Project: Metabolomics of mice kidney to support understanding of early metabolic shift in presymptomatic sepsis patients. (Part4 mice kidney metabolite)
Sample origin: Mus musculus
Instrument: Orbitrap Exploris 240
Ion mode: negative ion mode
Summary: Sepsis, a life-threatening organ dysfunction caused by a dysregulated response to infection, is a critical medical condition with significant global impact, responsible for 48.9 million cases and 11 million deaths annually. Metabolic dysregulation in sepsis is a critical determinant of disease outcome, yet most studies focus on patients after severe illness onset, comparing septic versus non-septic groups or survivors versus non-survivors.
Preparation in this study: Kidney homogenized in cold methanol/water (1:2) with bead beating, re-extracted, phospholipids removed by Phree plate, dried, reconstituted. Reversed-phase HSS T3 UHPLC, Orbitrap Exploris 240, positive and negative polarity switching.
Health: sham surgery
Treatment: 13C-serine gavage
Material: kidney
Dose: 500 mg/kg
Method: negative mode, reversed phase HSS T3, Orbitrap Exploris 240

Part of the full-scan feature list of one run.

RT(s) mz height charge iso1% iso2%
517 484.789 8.0e4 - - -
517 93.909 5.1e4 - - -
517 227.796 4.3e4 - - -
517 180.906 9.4e4 - - -
517 229.874 8.8e4 - - -
517 184.856 8.1e4 - - -
517 197.902 5.3e4 - - -
517 209.919 4.4e4 - - -
517 178.911 4.4e4 - - -
517 151.884 4.4e4 - - -
517 102.942 4.3e4 - - -
518 213.873 9.5e4 - - -
518 233.155 5.3e4 - - -
518 103.920 4.6e4 - - -
519 293.885 1.2e5 - - -
519 525.808 6.1e4 - - -
519 478.777 5.7e4 - - -
519 536.805 5.6e4 - - -
519 165.844 5.6e4 - - -
519 160.977 5.3e4 - - -
519 190.888 4.8e4 - - -
519 256.867 4.5e4 - - -
519 141.913 4.3e4 - - -
519 498.785 4.2e4 - - -
519 240.872 1.5e5 - - -
519 271.929 7.0e4 - - -
519 669.749 4.6e4 - - -
520 223.901 1.0e5 - - -
520 226.900 7.1e4 - - -
520 260.917 4.8e4 - - -
520 285.853 4.2e4 - - -
521 104.929 5.3e4 - - -
521 222.901 4.7e4 - - -
521 114.949 4.3e4 - - -
521 310.931 1.2e5 - - -
521 582.881 5.5e4 - - -
521 622.707 4.8e4 - - -
521 586.818 4.4e4 - - -
522 313.238 2.2e5 - - -
522 183.848 1.4e5 - - -
522 340.854 9.4e4 - - -
522 328.904 8.5e4 - - -
522 458.161 8.1e4 - - -
522 448.132 7.6e4 - - -
522 294.953 5.3e4 - - -
522 443.831 1.2e5 - - -
522 223.901 1.1e5 - - -
522 129.976 1.0e5 - - -
522 440.886 6.9e4 - - -
522 338.874 5.4e4 - - -
522 237.931 5.0e4 - - -
523 129.867 1.6e5 - - -
523 219.951 9.7e4 - - -
523 237.873 7.2e4 - - -
523 310.857 5.6e4 - - -
524 533.774 8.0e4 - - -
524 446.161 5.0e4 - - -
524 171.879 4.4e4 - - -
524 672.780 4.3e4 - - -
525 792.690 1.0e5 - - -
525 176.909 8.6e4 - - -
525 228.908 7.0e4 - - -
525 410.812 4.9e4 - - -
526 515.823 5.1e4 - - -
526 215.934 4.5e4 - - -
526 414.851 4.4e4 - - -
526 149.887 1.2e5 - - -
526 197.890 8.1e4 - - -
527 388.155 1.4e5 - - -
527 544.204 6.5e4 - - -
527 84.991 4.9e4 - - -
528 693.210 3.0e5 - - -
528 725.147 1.7e5 3 87 -
528 197.963 1.3e5 - - -
528 560.181 1.3e5 - - -
528 692.204 1.2e5 - - -
528 561.174 1.1e5 1 45 -
528 761.198 1.0e5 - - -
528 300.920 9.8e4 - - -
528 695.211 9.4e4 - - -
528 793.135 8.3e4 - - -
528 593.274 5.2e4 - - -
528 248.922 5.1e4 - - -
528 579.218 3.5e5 1 36 -
528 657.161 2.9e5 1 38 37
528 132.868 2.9e5 - - -
528 523.289 2.4e5 - - -
528 530.205 2.4e5 1 40 -
528 609.251 2.2e5 1 24 -
528 559.176 2.1e5 - - -
528 527.275 2.0e5 1 31 -
528 188.941 1.7e5 - - -
528 131.944 1.5e5 - - -
528 862.596 1.4e5 - - -
528 572.147 1.3e5 - - -
528 501.202 1.2e5 - - -
528 376.891 1.2e5 - - -
528 647.206 1.2e5 1 48 -
528 574.145 1.2e5 - - -
528 945.522 1.1e5 - - -
528 555.239 1.0e5 - - -
528 557.197 9.6e4 - - -
528 495.266 8.9e4 - - -
528 185.947 8.3e4 - - -
528 313.165 8.1e4 - - -
528 537.251 6.7e4 - - -
528 509.236 6.7e4 - - -
528 293.178 6.4e4 - - -
528 100.930 6.1e4 - - -
528 727.149 6.0e4 - - -
528 670.166 5.3e4 - - -
528 627.150 5.2e4 - - -
528 189.940 5.0e4 - - -
528 380.922 4.4e4 - - -
529 541.263 3.5e5 1 30 -
529 494.228 3.1e5 1 30 -
529 913.586 2.8e5 1 63 -
529 456.304 2.8e5 - - -
529 906.541 2.4e5 - - -
529 134.865 2.3e5 - - -
529 496.283 2.2e5 1 30 -
529 110.976 2.1e5 - - -
529 565.239 2.0e5 1 45 -
529 598.239 1.8e5 - - -
529 403.953 1.8e5 1 22 -
529 709.466 1.8e5 - - -
529 553.211 1.8e5 - - -
529 265.148 1.7e5 - - -
529 822.612 1.6e5 - - -
529 620.222 1.6e5 - - -
529 203.087 1.5e5 - - -
529 113.989 1.3e5 - - -
529 715.199 1.2e5 - - -
529 703.167 1.2e5 1 52 54
529 136.863 1.1e5 - - -
529 555.195 8.2e4 - - -
529 102.828 7.7e4 - - -
529 146.966 7.1e4 - - -
529 152.978 7.0e4 - - -
529 353.200 6.9e4 - - -
529 615.194 6.5e4 - - -
529 629.219 6.5e4 - - -
529 907.571 6.2e4 - - -
529 574.224 6.0e4 - - -
529 187.098 5.7e4 - - -
529 114.329 5.5e4 - - -
529 216.883 5.1e4 - - -
529 687.194 4.6e4 - - -
530 624.215 1.9e5 - - -
530 469.264 1.8e5 1 48 29
530 455.188 1.7e5 - - -
530 255.929 1.5e5 - - -
530 677.238 1.2e5 - - -
530 611.155 8.4e4 - - -
530 935.514 8.2e4 - - -
530 633.226 8.0e4 - - -
530 755.180 7.6e4 - - -
530 203.074 5.8e4 - - -
530 615.268 2.5e5 - - -
530 394.152 1.5e5 - - -
530 694.214 1.3e5 - - -
530 549.201 1.3e5 - - -
530 393.250 1.1e5 - - -
530 390.907 1.1e5 - - -
530 445.149 1.1e5 - - -
530 229.937 1.1e5 - - -
530 683.254 8.0e4 - - -
530 745.225 6.6e4 - - -
531 569.206 1.3e5 1 52 -
531 377.162 1.1e5 - - -
531 367.906 1.0e5 - - -
531 413.195 5.7e4 - - -
531 410.176 5.1e4 - - -
532 436.132 1.2e5 - - -
532 446.161 1.1e5 - - -
532 300.067 1.0e5 - - -
532 201.859 5.1e4 - - -
532 115.957 4.2e4 - - -
533 164.836 4.5e4 - - -
534 123.902 1.9e5 - - -
535 219.951 9.9e4 - - -
536 379.156 2.9e5 1 19 -
536 544.998 1.8e5 1 33 -
536 530.024 1.2e5 - - -
536 447.144 1.2e5 - - -
536 216.864 1.1e5 - - -
536 600.008 9.1e4 - - -
536 396.146 7.8e4 - - -
536 513.960 6.8e4 - - -
536 511.962 6.6e4 - - -
536 515.131 6.1e4 - - -
536 135.895 4.7e4 - - -
536 503.067 4.4e4 - - -
537 223.900 8.7e4 - - -
537 457.099 8.2e4 1 31 -
537 525.087 7.8e4 - - -
537 269.877 7.8e4 - - -
537 426.829 4.3e4 - - -
538 593.074 6.9e4 - - -
538 661.062 6.5e4 - - -
538 622.761 5.2e4 - - -
538 205.883 5.0e4 - - -
538 222.901 4.2e4 - - -
539 126.874 4.3e4 - - -
540 398.887 4.6e4 - - -
540 295.882 4.4e4 - - -
541 544.818 4.5e4 - - -
541 212.921 4.4e4 - - -
542 223.901 9.7e4 - - -
542 219.951 8.5e4 - - -
543 421.188 8.2e4 - - -
543 438.178 5.3e4 - - -
543 408.101 2.2e5 - - -
543 398.072 1.3e5 - - -
543 418.130 1.2e5 - - -
543 400.069 7.4e4 - - -
543 410.098 6.0e4 - - -
543 489.174 4.8e4 - - -
543 297.925 4.7e4 - - -
544 288.936 4.2e4 - - -
545 482.138 1.1e5 - - -
545 550.125 7.2e4 - - -
545 455.188 5.2e4 - - -
545 490.169 4.8e4 - - -
545 495.115 2.7e5 1 26 37
545 459.139 2.1e5 1 34 -
545 514.148 1.5e5 - - -
545 508.086 6.3e4 - - -
545 510.083 5.8e4 - - -
545 434.137 4.6e4 - - -
545 355.158 4.3e4 - - -
545 444.165 4.2e4 - - -
546 383.221 4.5e4 - - -
548 532.220 1.4e5 - - -
548 219.951 8.1e4 - - -
548 522.192 7.6e4 - - -
548 293.179 4.6e4 - - -
549 443.332 2.8e5 1 28 -
549 542.249 1.3e5 1 30 -
549 175.962 6.0e4 - - -
549 489.214 2.0e5 1 27 -
549 178.911 5.0e4 - - -
549 567.157 4.2e4 - - -
550 506.205 1.2e5 - - -
550 557.201 1.0e5 - - -
550 121.923 4.7e4 - - -
551 416.150 5.1e4 - - -
551 205.014 4.4e4 - - -
552 190.934 6.2e4 - - -
552 410.812 4.9e4 - - -
552 380.922 4.6e4 - - -
552 393.894 4.3e4 - - -
552 463.891 4.3e4 - - -
553 271.228 4.9e4 - - -
553 406.122 5.8e4 - - -
555 470.074 5.0e4 - - -
555 152.978 4.5e4 - - -
556 421.078 1.7e5 - - -
556 430.130 1.2e5 - - -
556 373.204 1.2e5 - - -
556 418.130 1.1e5 - - -
556 510.133 9.5e4 - - -
556 434.049 8.9e4 - - -
556 709.991 8.8e4 - - -
556 436.046 8.0e4 - - -
556 431.107 6.0e4 - - -
556 402.066 5.6e4 - - -
556 423.075 4.8e4 - - -
557 408.101 3.3e5 1 22 33
557 480.103 6.8e4 - - -
557 520.162 6.2e4 - - -
557 610.810 4.9e4 - - -
557 297.864 4.5e4 - - -
557 355.158 4.3e4 - - -
557 223.901 1.1e5 - - -
557 310.857 5.8e4 - - -
558 688.752 5.6e4 - - -
559 191.931 4.7e4 - - -
559 92.920 4.6e4 - - -
559 294.880 4.3e4 - - -
559 582.881 4.3e4 - - -
559 250.145 8.4e4 - - -
559 371.291 5.6e4 - - -
564 361.167 6.8e4 - - -
565 529.305 3.3e5 1 31 -
565 219.951 9.7e4 - - -
565 518.143 7.6e4 - - -
565 607.089 7.1e4 - - -
565 544.268 5.0e4 - - -
565 457.298 4.8e4 - - -
565 330.899 4.4e4 - - -
565 505.172 1.6e5 1 30 39
565 471.115 1.1e5 - - -
565 794.084 7.2e4 1 53 -
565 529.147 6.2e4 - - -
565 554.168 5.2e4 - - -
565 502.134 5.1e4 - - -
565 560.182 4.8e4 - - -
566 502.224 2.0e5 1 27 -
566 461.159 1.4e5 1 33 -
566 410.162 1.3e5 - - -
566 539.102 8.6e4 - - -
566 515.202 8.2e4 - - -
566 675.077 7.4e4 - - -
566 564.197 7.2e4 1 31 -
566 570.211 5.1e4 - - -
566 187.098 4.8e4 - - -
566 486.161 5.1e4 - - -
566 175.910 4.6e4 - - -
567 520.140 6.3e4 - - -
567 297.827 5.1e4 - - -
567 784.055 4.2e4 - - -
568 573.332 2.0e5 1 32 -
568 164.836 5.8e4 - - -
569 110.976 4.7e4 - - -
569 257.919 4.2e4 - - -
572 617.358 1.3e5 - - -
572 104.929 4.6e4 - - -
572 411.880 5.7e4 - - -
572 271.893 5.0e4 - - -
574 661.385 5.9e4 - - -
575 666.060 7.0e4 1 42 -
575 544.819 4.5e4 - - -
576 292.869 4.5e4 - - -
578 188.888 4.2e4 - - -
580 302.874 4.5e4 - - -
581 355.158 5.2e4 - - -
581 115.957 5.0e4 - - -
582 507.876 4.4e4 - - -
582 462.878 8.8e4 - - -
582 622.707 4.2e4 - - -
587 220.896 4.9e4 - - -
587 223.901 1.1e5 - - -
588 223.901 1.1e5 - - -
588 175.962 6.1e4 - - -
588 304.915 4.5e4 - - -
589 598.854 4.9e4 - - -
590 212.921 5.6e4 - - -
590 191.932 4.7e4 - - -
591 393.894 4.7e4 - - -
593 171.879 4.9e4 - - -
595 133.907 1.8e5 - - -
595 322.889 4.4e4 - - -
597 115.921 3.3e5 - - -
598 212.921 4.8e4 - - -
599 612.331 1.9e5 1 41 -
599 186.853 4.8e4 - - -
599 304.915 4.6e4 - - -
599 187.873 4.3e4 - - -
599 596.010 2.1e5 1 44 56
599 219.951 1.2e5 - - -
599 402.867 4.4e4 - - -
599 349.867 4.4e4 - - -
600 407.187 1.6e5 - - -
600 475.175 4.5e4 - - -
600 305.860 4.2e4 - - -
601 485.130 4.8e4 - - -
601 588.331 1.5e5 1 37 -
601 350.858 4.7e4 - - -
602 146.884 4.8e4 - - -
603 564.331 1.8e5 1 31 -
603 195.874 5.1e4 - - -
603 312.851 5.0e4 - - -
603 341.076 1.9e5 - - -
603 299.096 1.1e5 - - -
603 318.070 9.9e4 - - -
603 390.098 8.2e4 - - -
603 297.925 4.7e4 - - -
603 360.012 4.4e4 - - -
603 370.041 4.2e4 - - -
604 500.279 7.6e4 - - -
604 380.069 5.8e4 - - -
604 223.951 4.2e4 - - -
605 306.909 4.7e4 - - -
605 294.869 4.5e4 - - -
606 425.170 4.6e4 - - -
606 197.808 4.3e4 - - -
607 223.901 1.1e5 - - -
607 673.742 4.5e4 - - -
608 219.951 1.2e5 - - -
608 130.984 4.2e4 - - -
609 398.887 4.5e4 - - -
610 124.891 4.2e4 - - -
614 381.232 2.9e5 1 21 -
614 304.915 5.1e4 - - -
614 157.863 4.9e4 - - -
616 425.170 5.6e4 - - -
616 322.888 4.8e4 - - -
616 244.884 4.3e4 - - -
616 117.929 4.5e4 - - -
620 223.901 1.2e5 - - -
622 220.896 5.1e4 - - -
623 206.855 4.3e4 - - -
626 425.258 1.6e5 - - -
626 304.914 5.4e4 - - -
626 92.920 4.5e4 - - -
630 398.887 4.3e4 - - -
630 292.883 4.7e4 - - -
632 121.923 4.8e4 - - -
632 330.899 4.2e4 - - -
